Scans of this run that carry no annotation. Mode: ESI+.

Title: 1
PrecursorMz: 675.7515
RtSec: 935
mz_values: [563.250, 336.138, 541.267, 549.198, 350.120, 564.272, 337.217, 463.214, 419.109, 368.169, 550.250, 375.251, 351.234, 505.372, 542.200, 218.148, 449.131, 263.065, 542.421, 617.331, 604.676, 236.038, 575.699, 556.341, 652.523, 638.255, 653.178, 243.202, 644.291, 364.147, 673.902, 673.608, 521.212, 489.363, 642.263, 517.359]
intensity_values: [999, 485, 460, 401, 349, 255, 232, 192, 174, 158, 144, 122, 112, 107, 106, 104, 100, 92, 88, 87, 84, 83, 77, 75, 63, 61, 55, 54, 53, 53, 52, 50, 49, 48, 48, 48]

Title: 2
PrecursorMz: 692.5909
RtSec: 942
mz_values: [643.376, 644.352, 690.324, 574.318, 660.343, 674.365, 645.395, 661.320, 675.432, 642.411, 575.246, 556.361, 396.293, 395.306, 375.253, 626.391, 624.431, 659.281, 672.396, 662.343, 369.203, 397.342, 544.302, 350.227, 557.337, 532.288, 393.305, 543.324, 311.223, 439.361, 433.303, 563.239, 564.382, 407.393, 376.376, 623.324]
intensity_values: [999, 622, 621, 402, 363, 245, 185, 176, 176, 161, 141, 104, 103, 100, 99, 97, 91, 90, 76, 71, 68, 67, 64, 56, 43, 40, 40, 39, 38, 38, 37, 37, 37, 35, 33, 33]

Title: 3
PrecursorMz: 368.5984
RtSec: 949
mz_values: [312.289, 130.146, 324.228, 313.332, 177.026, 268.082, 238.866, 131.145, 173.053, 332.305, 240.242, 215.053, 267.117, 350.115, 214.022, 281.007, 287.179, 226.209, 324.384, 296.240, 145.089, 146.022, 351.429]
intensity_values: [999, 585, 155, 138, 131, 100, 92, 84, 80, 73, 70, 64, 63, 63, 62, 62, 58, 56, 53, 53, 52, 51, 50]

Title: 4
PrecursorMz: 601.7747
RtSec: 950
mz_values: [349.153, 350.141, 343.281, 342.287, 599.457, 344.387, 585.323, 265.153, 545.406, 582.477, 515.158, 533.265, 415.273, 459.278, 559.202, 460.305, 583.371, 556.451, 283.332, 544.386, 597.334, 527.393, 320.053, 421.117, 321.169, 573.491, 568.508, 557.320, 483.371, 535.480, 241.078, 579.743, 237.141, 309.112, 559.805, 568.198]
intensity_values: [999, 243, 237, 200, 108, 104, 85, 84, 81, 77, 61, 61, 60, 57, 53, 53, 51, 48, 45, 44, 43, 38, 38, 38, 35, 35, 34, 34, 33, 33, 32, 32, 30, 29, 29, 29]

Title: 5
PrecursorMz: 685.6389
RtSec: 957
mz_values: [640.296, 683.401, 641.286, 682.377, 682.782, 668.353, 617.364, 667.434, 424.464, 681.908, 405.171, 665.282, 681.146, 196.056, 600.725, 618.518, 617.659, 671.397, 681.469, 499.959, 561.362, 669.355, 669.546, 621.153, 585.323, 639.379, 577.275, 638.250, 357.173, 642.402, 666.863, 647.190, 517.293, 618.272, 393.377, 513.270]
intensity_values: [999, 796, 374, 271, 192, 174, 137, 137, 107, 98, 95, 95, 91, 84, 81, 80, 78, 75, 70, 69, 69, 69, 69, 68, 63, 60, 60, 58, 56, 56, 54, 52, 52, 52, 51, 51]

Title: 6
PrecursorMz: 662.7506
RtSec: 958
mz_values: [549.250, 336.138, 607.296, 551.272, 550.232, 449.207, 337.134, 552.295, 608.276, 495.256, 354.165, 496.266, 218.050, 450.305, 467.212, 657.441, 660.406, 642.417, 646.351, 489.327, 338.114]
intensity_values: [999, 475, 396, 336, 253, 239, 172, 131, 98, 84, 70, 44, 41, 40, 36, 34, 31, 31, 27, 22, 20]

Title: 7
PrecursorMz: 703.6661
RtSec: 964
mz_values: [569.292, 389.123, 419.087, 685.380, 570.328, 390.152, 701.482, 686.382, 285.017, 673.492, 420.195, 350.095, 701.722, 701.923, 673.312, 698.335, 624.334, 686.077, 682.741, 503.457, 525.251, 631.445, 381.173, 467.271, 671.418, 452.147, 425.267, 591.107, 437.101, 490.428, 553.209, 639.254, 619.630, 612.303, 475.303, 410.270]
intensity_values: [999, 660, 528, 425, 349, 273, 224, 168, 160, 154, 133, 130, 97, 82, 81, 78, 77, 75, 73, 72, 71, 68, 67, 67, 64, 64, 64, 63, 61, 61, 60, 59, 54, 52, 52, 50]

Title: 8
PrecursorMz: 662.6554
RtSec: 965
mz_values: [549.240, 336.152, 288.079, 550.260, 607.262, 551.268, 449.216, 337.120, 552.339, 218.072, 495.291, 354.142, 450.262, 642.461, 646.399, 338.225, 644.412, 660.432, 489.897, 657.304, 643.465, 608.333, 535.265, 407.311, 487.272]
intensity_values: [999, 518, 328, 261, 243, 207, 191, 115, 83, 74, 72, 65, 52, 35, 30, 29, 27, 27, 26, 24, 23, 22, 22, 21, 21]

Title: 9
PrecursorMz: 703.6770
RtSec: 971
mz_values: [701.472, 686.403, 577.288, 569.323, 419.176, 390.192, 545.293, 489.325, 673.392, 477.267, 672.402, 685.392, 389.218, 350.168, 687.588, 679.349, 693.272, 686.141, 388.809, 687.398, 574.290, 447.268, 575.201, 636.311, 420.199, 266.933, 497.356, 645.586, 659.458, 578.119, 656.960, 686.602, 661.326, 445.225, 684.814, 666.597]
intensity_values: [999, 613, 412, 317, 232, 218, 217, 210, 196, 191, 176, 175, 174, 165, 159, 153, 140, 131, 129, 123, 119, 117, 115, 109, 104, 104, 102, 102, 100, 98, 92, 91, 89, 88, 88, 88]

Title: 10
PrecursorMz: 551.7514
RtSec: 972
mz_values: [534.446, 532.306, 395.187, 287.098, 406.233, 296.242, 365.270, 284.227, 298.045, 533.351, 424.291, 504.397, 229.084, 269.086, 410.209, 394.240, 340.322, 333.178, 425.118, 476.367, 492.850, 330.803, 314.323, 497.459, 300.050, 286.053, 465.260, 479.341, 344.255, 168.084, 309.236, 506.334, 413.089, 535.273, 343.115, 511.229]
intensity_values: [999, 545, 422, 388, 353, 348, 330, 327, 305, 295, 288, 277, 276, 275, 270, 257, 257, 256, 256, 239, 239, 237, 235, 232, 219, 212, 209, 206, 203, 199, 193, 186, 185, 177, 173, 170]

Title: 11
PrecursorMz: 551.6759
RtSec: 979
mz_values: [534.497, 298.200, 425.185, 465.220, 424.262, 287.074, 343.217, 533.297, 464.357, 312.261, 296.190, 532.373, 424.758, 393.164, 543.790, 394.185, 270.282, 368.187, 364.178, 532.577, 266.210, 199.113, 469.336, 356.053, 535.310, 449.234, 352.424, 466.191, 301.116, 313.272, 395.265, 509.122, 277.193, 253.225, 438.495, 520.334]
intensity_values: [999, 712, 619, 605, 579, 513, 432, 431, 428, 397, 392, 387, 360, 349, 332, 318, 287, 275, 263, 261, 246, 225, 222, 221, 220, 207, 197, 194, 190, 188, 186, 185, 184, 183, 181, 181]

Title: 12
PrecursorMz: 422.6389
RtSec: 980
mz_values: [336.234, 134.126, 337.241, 296.252, 322.269, 148.111, 338.272, 350.239, 135.101, 288.241, 274.209, 195.133, 194.028, 196.061, 260.328, 351.223, 120.115, 297.231, 406.379, 149.142, 239.072, 308.027, 309.278, 238.177, 227.096, 170.150, 379.296, 252.181, 211.180, 323.210, 321.141, 404.084, 197.196]
intensity_values: [999, 745, 482, 143, 125, 120, 106, 71, 71, 55, 51, 51, 50, 46, 41, 39, 29, 28, 27, 27, 26, 24, 24, 24, 23, 23, 23, 23, 22, 21, 21, 21, 21]

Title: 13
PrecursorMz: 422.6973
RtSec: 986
mz_values: [336.246, 134.097, 337.205, 148.098, 296.234, 322.221, 338.258, 135.137, 350.256, 351.300, 239.107, 252.104, 190.139, 378.290, 162.120, 324.150, 224.205, 120.092, 250.205, 308.198, 323.200]
intensity_values: [999, 677, 515, 173, 145, 133, 120, 81, 80, 77, 29, 27, 26, 23, 22, 22, 21, 21, 20, 20, 20]

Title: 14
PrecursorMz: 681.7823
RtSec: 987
mz_values: [561.272, 543.338, 664.336, 663.383, 663.019, 612.303, 544.288, 545.382, 251.103, 562.221, 243.063, 620.772, 547.383, 258.837, 655.058, 671.891, 548.118, 522.398, 597.175, 617.147, 546.374, 618.026, 625.273, 276.893, 341.303, 621.182, 375.147, 259.059, 670.561, 665.028, 450.178, 515.044, 662.773, 554.147, 607.553, 278.928]
intensity_values: [999, 733, 576, 408, 247, 202, 191, 188, 158, 149, 125, 125, 113, 112, 111, 100, 94, 94, 92, 89, 87, 86, 85, 85, 84, 83, 79, 75, 75, 75, 71, 70, 70, 67, 66, 63]

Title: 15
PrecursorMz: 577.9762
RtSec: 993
mz_values: [576.436, 575.341, 560.422, 561.447, 558.428, 559.420, 296.117, 239.170, 301.050, 321.161, 540.434, 382.023, 557.479, 352.428, 544.273, 493.429, 414.272, 295.045, 459.242, 559.953, 275.148, 476.335, 368.212, 298.178, 520.178, 329.062, 300.159, 503.342, 550.429, 296.249, 265.315, 161.178, 415.241, 324.280, 518.491, 541.428]
intensity_values: [999, 717, 485, 429, 397, 321, 282, 266, 232, 232, 230, 222, 216, 205, 197, 184, 180, 172, 169, 162, 155, 153, 148, 147, 143, 141, 139, 137, 135, 129, 125, 120, 112, 111, 111, 109]

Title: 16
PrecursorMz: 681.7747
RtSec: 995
mz_values: [679.476, 676.338, 677.413, 663.429, 561.286, 553.289, 664.449, 669.326, 661.477, 538.761, 271.128, 341.290, 597.220, 543.169, 467.247, 562.424, 665.483, 662.920, 545.377, 511.409, 339.095, 543.358, 544.215, 583.239, 676.871, 674.541, 393.205, 526.240, 425.251, 619.522, 259.201, 675.387, 607.420, 623.362, 539.400, 612.328]
intensity_values: [999, 449, 331, 148, 103, 73, 70, 69, 68, 56, 54, 53, 53, 51, 50, 50, 49, 49, 46, 44, 43, 43, 41, 40, 39, 37, 37, 37, 35, 35, 35, 34, 32, 31, 31, 30]

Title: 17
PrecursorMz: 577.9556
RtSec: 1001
mz_values: [576.346, 575.337, 452.359, 558.354, 559.438, 325.133, 277.087, 265.171, 560.405, 475.229, 573.331, 421.178, 357.296, 448.239, 447.140, 479.268, 330.399, 491.178, 527.710, 451.234, 513.408, 551.311, 420.397, 540.368, 507.163, 431.373, 301.028, 561.366, 264.264, 394.232, 283.055, 337.222, 560.838, 531.330, 465.148, 530.371]
intensity_values: [999, 841, 200, 187, 173, 167, 146, 146, 134, 127, 122, 118, 112, 101, 100, 97, 92, 88, 87, 86, 85, 84, 82, 81, 80, 79, 77, 76, 74, 73, 71, 71, 71, 70, 70, 70]

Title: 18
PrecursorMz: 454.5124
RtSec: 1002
mz_values: [296.306, 312.254, 436.385, 198.188, 297.293, 314.300, 294.247, 313.258, 265.290, 437.389, 266.315, 282.260, 278.278, 452.461, 199.155, 295.215, 170.222, 298.215]
intensity_values: [999, 583, 299, 288, 222, 190, 141, 104, 86, 76, 51, 48, 43, 38, 36, 31, 23, 20]

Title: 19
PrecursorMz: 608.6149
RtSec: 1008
mz_values: [606.389, 605.491, 449.218, 343.963, 563.529, 588.323, 561.022, 376.210, 341.053, 589.336, 483.303, 354.366, 327.151, 396.458, 392.240, 399.178, 468.210, 590.961, 362.272, 551.304, 354.990, 536.336, 437.303, 591.709, 275.179, 551.682, 518.241, 325.263, 377.272, 536.568, 606.929, 514.522, 324.303, 603.433, 547.585, 563.272]
intensity_values: [999, 537, 299, 284, 228, 207, 185, 167, 166, 166, 135, 130, 130, 126, 115, 111, 105, 104, 104, 102, 96, 96, 91, 90, 88, 88, 84, 83, 82, 82, 77, 75, 71, 70, 70, 66]

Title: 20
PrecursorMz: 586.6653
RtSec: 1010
mz_values: [530.320, 474.296, 531.294, 475.316, 532.289, 476.322]
intensity_values: [999, 553, 345, 201, 63, 37]

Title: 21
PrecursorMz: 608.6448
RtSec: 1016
mz_values: [354.973, 536.523, 592.487, 606.503, 553.712, 589.512, 339.294, 591.511, 317.239, 397.379, 571.305, 384.272, 354.288, 563.408, 588.487, 394.303, 590.337, 549.162, 399.272, 389.122, 495.300, 387.241, 282.178, 591.781, 575.488, 396.463, 325.116, 413.147, 332.273, 537.210, 506.147, 589.306, 599.148, 369.210, 534.334, 327.110]
intensity_values: [999, 837, 800, 728, 726, 654, 639, 568, 562, 536, 519, 479, 478, 450, 437, 430, 417, 400, 397, 384, 343, 320, 318, 312, 311, 304, 303, 302, 283, 270, 269, 268, 260, 254, 250, 249]

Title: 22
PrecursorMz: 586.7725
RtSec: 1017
mz_values: [530.323, 474.314, 531.331, 475.295, 532.370, 476.260, 532.075]
intensity_values: [999, 584, 431, 227, 58, 36, 20]

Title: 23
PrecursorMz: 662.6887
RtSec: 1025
mz_values: [549.249, 336.147, 550.243, 449.245, 551.282, 607.276, 337.161, 450.176, 354.207, 495.226, 218.136, 219.092, 552.247, 608.217, 645.345, 489.308, 467.241, 543.233, 338.119, 350.150, 646.446, 584.241]
intensity_values: [999, 498, 338, 264, 180, 167, 118, 102, 58, 56, 43, 39, 39, 30, 28, 25, 22, 21, 21, 21, 20, 20]

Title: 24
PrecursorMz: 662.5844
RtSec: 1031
mz_values: [549.234, 336.149, 550.231, 449.214, 607.259, 551.284, 337.181, 354.188, 450.158, 218.086, 489.290, 338.176, 645.440, 495.194, 236.067, 644.518, 552.250]
intensity_values: [999, 553, 338, 257, 199, 163, 112, 84, 74, 47, 38, 33, 29, 26, 22, 22, 22]

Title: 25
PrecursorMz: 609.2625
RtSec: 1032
mz_values: [607.408, 355.103, 381.304, 367.305, 551.193, 603.385, 495.144, 327.178, 591.396, 249.142, 358.945, 590.522, 342.180, 233.741, 563.618, 479.123, 409.846, 496.182, 536.399, 352.289, 429.272, 348.084, 519.277, 577.344, 604.515, 324.231, 478.176, 552.388, 422.390, 313.256, 281.197, 325.106, 280.147, 377.463, 592.261, 377.115]
intensity_values: [999, 429, 271, 259, 203, 165, 162, 144, 137, 132, 126, 124, 109, 108, 104, 104, 103, 102, 101, 99, 96, 95, 95, 88, 85, 83, 82, 80, 77, 76, 75, 69, 64, 63, 62, 62]

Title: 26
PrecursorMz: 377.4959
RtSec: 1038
mz_values: [293.168, 251.139, 307.206, 253.196, 294.194, 283.231, 183.161, 237.152, 297.220, 213.141, 269.249, 252.199, 209.119, 279.146, 211.161, 197.133, 227.218, 295.216, 265.170, 335.276, 284.220, 223.149, 199.165, 281.153, 225.151, 270.186, 195.084, 185.093, 311.229, 155.122, 308.150, 298.224, 309.204, 291.188, 254.283, 241.182]
intensity_values: [999, 372, 218, 183, 175, 143, 131, 102, 98, 98, 84, 82, 79, 68, 66, 60, 59, 59, 57, 52, 52, 52, 52, 44, 40, 40, 38, 38, 36, 35, 34, 31, 30, 29, 25, 25]

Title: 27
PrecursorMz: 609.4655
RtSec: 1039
mz_values: [607.481, 354.974, 479.191, 592.369, 590.458, 381.245, 368.287, 591.392, 563.364, 495.741, 577.574, 537.246, 536.470, 549.415, 337.214, 291.022, 551.303, 603.433, 477.210, 426.194, 416.327, 355.934, 480.295, 601.428, 552.337, 367.101, 325.245, 358.074, 426.481, 454.116, 483.243, 600.147, 247.084, 354.422, 278.209, 363.099]
intensity_values: [999, 381, 373, 317, 268, 261, 235, 180, 139, 136, 124, 120, 110, 110, 107, 106, 105, 101, 99, 99, 99, 91, 91, 90, 89, 88, 87, 87, 86, 85, 85, 84, 83, 79, 79, 78]

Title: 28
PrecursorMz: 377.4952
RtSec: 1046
mz_values: [293.202, 251.156, 294.194, 307.204, 253.126, 283.217, 252.113, 183.111, 297.196, 227.215, 195.107, 269.237, 279.223, 213.075, 209.080, 265.209, 237.163, 295.205, 223.108, 308.231, 185.131, 199.139, 309.224, 211.162, 197.147, 241.137, 254.146, 250.127, 225.102, 270.196, 311.212, 284.199, 157.085, 321.238, 239.144, 335.259]
intensity_values: [999, 331, 210, 175, 163, 150, 113, 104, 102, 87, 76, 74, 73, 59, 57, 57, 56, 56, 55, 53, 50, 47, 45, 43, 43, 36, 35, 33, 32, 29, 29, 26, 26, 25, 24, 24]

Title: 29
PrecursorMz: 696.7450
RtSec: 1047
mz_values: [320.085, 290.125, 321.090, 291.113, 536.262, 694.520, 667.305, 679.511, 665.326, 322.159, 407.084, 649.480, 686.487, 653.332, 655.405, 538.116, 687.116, 677.438, 647.059, 620.371, 661.657, 666.469, 454.962, 664.330, 576.961, 375.204, 644.631, 412.293, 615.085]
intensity_values: [999, 333, 135, 64, 57, 55, 43, 42, 37, 32, 32, 31, 31, 31, 31, 29, 26, 26, 26, 26, 24, 23, 23, 23, 23, 23, 22, 21, 20]

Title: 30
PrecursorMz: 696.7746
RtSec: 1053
mz_values: [320.096, 678.492, 694.558, 290.127, 685.895, 318.066, 677.434, 650.461, 664.416, 651.112, 319.120, 321.057, 607.544, 680.756, 676.542, 619.793, 687.570, 679.693, 252.085, 684.037, 678.974, 688.620, 655.371, 291.082, 596.265, 532.522, 681.056, 495.458, 656.327, 380.318, 500.209, 593.872, 412.198, 667.084, 665.375, 510.674]
intensity_values: [999, 287, 286, 260, 244, 172, 167, 166, 150, 144, 144, 142, 137, 111, 110, 107, 95, 94, 92, 88, 88, 85, 82, 80, 79, 78, 77, 72, 71, 68, 67, 66, 66, 62, 62, 61]

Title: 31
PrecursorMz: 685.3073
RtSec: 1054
mz_values: [429.014, 430.021, 640.288, 431.016, 355.025, 683.314, 641.287, 667.566, 356.042, 668.555, 666.496, 679.599, 681.476, 666.675, 358.908, 597.264, 428.457, 446.292, 427.141, 667.917, 525.229, 672.397, 634.354, 515.333, 668.820, 554.586, 666.894, 565.272, 607.323, 432.336, 271.009, 673.565, 642.743, 426.209, 682.361, 669.218]
intensity_values: [999, 634, 363, 280, 233, 230, 180, 177, 170, 148, 130, 108, 104, 97, 82, 73, 72, 71, 70, 69, 67, 67, 64, 63, 62, 59, 59, 54, 53, 52, 51, 50, 49, 49, 49, 47]

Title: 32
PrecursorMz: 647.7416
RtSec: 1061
mz_values: [441.262, 591.305, 385.183, 592.343, 442.245, 347.134, 329.126, 443.236, 386.190, 535.242, 235.018, 536.242, 629.509, 593.212, 628.599, 423.153, 330.043, 403.161, 273.038, 291.028, 348.091, 440.702, 589.992, 337.210, 636.554, 521.368, 645.116]
intensity_values: [999, 375, 324, 165, 155, 135, 127, 105, 78, 64, 63, 53, 53, 48, 46, 38, 38, 38, 38, 37, 34, 31, 25, 25, 24, 22, 22]

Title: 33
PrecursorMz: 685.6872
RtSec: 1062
mz_values: [429.018, 666.596, 430.056, 668.573, 667.644, 431.055, 640.247, 354.952, 683.328, 675.547, 587.550, 651.088, 658.096, 654.221, 674.053, 515.254, 683.576, 358.826, 649.417, 368.179, 407.397, 576.509, 309.174, 655.256, 662.584, 636.553, 669.580, 596.869, 668.018, 356.085, 426.372, 622.303, 546.678, 650.457, 617.242, 357.055]
intensity_values: [999, 796, 514, 473, 455, 320, 198, 183, 147, 128, 121, 93, 90, 83, 80, 75, 72, 72, 72, 70, 69, 68, 66, 65, 65, 61, 60, 59, 58, 58, 57, 56, 56, 56, 55, 55]

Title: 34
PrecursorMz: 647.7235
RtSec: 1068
mz_values: [441.239, 591.306, 385.204, 442.256, 592.289, 329.170, 347.150, 291.040, 235.024, 535.305, 386.245, 593.272, 443.216, 479.274, 628.547, 348.090, 536.242, 330.221, 403.143, 423.087, 273.137, 645.583, 367.189, 636.652, 630.649, 604.960]
intensity_values: [999, 384, 333, 266, 176, 145, 118, 108, 70, 63, 63, 62, 48, 39, 38, 36, 29, 26, 25, 25, 25, 24, 22, 21, 21, 20]

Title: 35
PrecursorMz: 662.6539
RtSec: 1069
mz_values: [607.303, 549.278, 551.252, 336.158, 550.301, 449.255, 495.203, 552.281, 337.161, 608.247, 354.145, 450.234, 643.383, 451.204, 218.105, 647.376, 496.323, 608.453, 616.218, 644.606, 620.274, 617.416, 642.165, 558.335, 642.490, 236.028, 641.667, 610.087, 642.845, 641.436, 652.627, 418.992, 551.643, 645.293, 437.210, 639.211]
intensity_values: [999, 961, 744, 585, 302, 270, 202, 160, 142, 136, 80, 59, 54, 47, 45, 41, 40, 37, 36, 33, 32, 31, 29, 29, 28, 26, 25, 24, 24, 23, 21, 21, 20, 20, 20, 20]

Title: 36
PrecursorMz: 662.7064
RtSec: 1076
mz_values: [607.305, 549.291, 551.226, 336.126, 552.260, 550.279, 608.290, 495.272, 449.227, 337.173, 218.103, 450.262, 354.178, 496.270, 642.660, 236.112, 648.364, 643.998, 644.495, 644.892, 654.616, 640.039]
intensity_values: [999, 606, 597, 375, 252, 230, 219, 172, 135, 79, 49, 48, 48, 37, 29, 27, 26, 25, 25, 24, 24, 21]

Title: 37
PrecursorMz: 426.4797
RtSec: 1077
mz_values: [157.058, 407.288, 380.350, 213.181, 270.141, 394.336, 185.129, 211.157, 173.115, 128.070, 145.130, 381.364, 171.084, 199.146, 396.338, 129.076, 254.152, 135.125, 147.112, 159.101, 183.093, 174.130, 285.215, 268.130, 312.213, 131.078, 409.262, 158.088, 163.102, 239.078, 227.111, 169.054, 284.799, 225.143, 298.988, 279.185]
intensity_values: [999, 944, 878, 708, 708, 708, 681, 644, 606, 591, 576, 546, 537, 529, 521, 503, 497, 449, 449, 440, 434, 415, 413, 392, 387, 379, 378, 369, 365, 349, 327, 323, 323, 321, 317, 316]

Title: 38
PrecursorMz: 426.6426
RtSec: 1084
mz_values: [310.183, 159.154, 338.130, 379.333, 157.070, 229.207, 131.100, 380.329, 183.150, 119.096, 199.078, 404.670, 381.354, 161.163, 173.182, 185.144, 197.020, 171.155, 253.214, 380.152, 375.401, 407.008, 403.184, 213.213, 384.113, 382.782, 409.269, 187.103, 385.293, 214.145, 174.134, 267.203, 155.090, 363.261, 198.075, 309.107]
intensity_values: [999, 965, 782, 631, 616, 599, 556, 469, 450, 435, 434, 426, 421, 409, 398, 381, 365, 363, 346, 339, 332, 332, 329, 319, 311, 310, 309, 306, 304, 300, 284, 276, 276, 270, 263, 261]

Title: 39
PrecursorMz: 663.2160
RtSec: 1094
mz_values: [607.319, 551.264, 549.270, 608.293, 336.145, 552.323, 550.256, 495.264, 449.219, 647.390, 663.207, 648.322, 337.141, 550.842, 649.328, 617.540, 602.630, 450.200, 218.108, 633.031, 591.296, 563.638, 652.704]
intensity_values: [999, 589, 395, 308, 217, 216, 192, 162, 141, 97, 49, 46, 41, 31, 29, 27, 26, 24, 24, 22, 22, 22, 21]

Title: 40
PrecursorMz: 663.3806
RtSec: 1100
mz_values: [607.299, 551.292, 608.297, 549.275, 552.270, 336.185, 647.347, 495.288, 550.264, 449.239, 496.172, 648.306, 337.193, 638.698, 620.210, 450.256, 631.017, 338.137, 661.344, 615.696, 654.348, 508.199, 649.306, 617.556, 606.250, 617.758, 607.781, 334.169, 600.040, 643.267, 553.364]
intensity_values: [999, 655, 404, 285, 277, 154, 139, 131, 103, 71, 52, 52, 50, 40, 36, 33, 32, 28, 27, 25, 25, 24, 22, 22, 22, 22, 21, 21, 21, 20, 20]

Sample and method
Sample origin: Fungi
Acquired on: amaZon X
Preparation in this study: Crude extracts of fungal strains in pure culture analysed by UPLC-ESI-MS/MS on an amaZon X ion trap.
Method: UPLC-ESI-MS/MS, amaZon X
Material: crude extract of pure fungal culture
Setting: root endosphere isolate
Data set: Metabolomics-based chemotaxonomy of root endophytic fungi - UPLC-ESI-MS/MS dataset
